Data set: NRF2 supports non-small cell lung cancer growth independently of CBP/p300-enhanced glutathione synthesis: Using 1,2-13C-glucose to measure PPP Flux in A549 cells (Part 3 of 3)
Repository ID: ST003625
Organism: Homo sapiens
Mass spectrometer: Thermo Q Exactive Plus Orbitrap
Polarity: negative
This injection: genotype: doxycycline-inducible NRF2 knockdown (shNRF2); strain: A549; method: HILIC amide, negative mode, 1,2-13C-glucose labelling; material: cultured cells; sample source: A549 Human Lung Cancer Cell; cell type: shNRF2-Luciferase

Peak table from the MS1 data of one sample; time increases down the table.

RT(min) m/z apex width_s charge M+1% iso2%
4.81 164.011 7.2e5 5 - - -
4.81 166.043 7.0e5 5 - - -
4.81 114.932 6.3e5 2 - - -
4.81 168.042 4.3e5 3 - - -
4.81 390.072 3.8e5 1 - - -
4.81 141.021 3.3e5 5 - - -
4.81 90.018 3.2e5 11 - - -
4.81 238.905 3.2e5 4 - - -
4.81 90.046 6.4e5 5 - - -
4.81 252.952 3.4e5 3 - - -
4.82 91.030 9.6e5 2 - - -
4.82 117.018 9.2e5 16 - - -
4.82 613.140 5.6e5 3 1 40 -
4.82 225.099 3.4e5 3 - - -
4.82 617.154 3.2e5 2 - - -
4.82 141.022 3.1e5 5 - - -
4.82 96.008 2.1e6 1 1 8 -
4.82 473.082 1.4e6 2 1 20 -
4.82 475.088 1.0e6 3 - - -
4.82 500.986 5.9e5 3 - - -
4.82 114.935 5.8e5 2 - - -
4.82 196.074 5.2e5 4 - - -
4.82 615.147 4.0e5 2 1 56 -
4.83 130.086 4.2e6 10 - - -
4.83 417.028 1.4e6 2 1 14 16
4.83 445.078 7.5e5 3 1 23 -
4.83 476.092 5.7e5 2 1 39 -
4.83 503.092 3.7e5 3 - - -
4.83 128.034 3.0e6 3 1 8 8
4.83 443.017 1.1e6 3 1 21 -
4.83 322.044 9.2e5 3 1 31 -
4.83 282.558 9.1e5 3 1 30 -
4.83 405.074 5.9e5 3 - - -
4.83 96.008 3.4e6 2 1 5 -
4.83 607.175 3.1e6 2 1 31 30
4.83 307.097 3.0e6 2 1 21 10
4.83 325.065 2.8e6 3 1 19 19
4.83 146.045 2.4e6 3 1 8 11
4.83 566.123 1.2e6 3 - - -
4.83 289.086 1.2e6 2 1 22 -
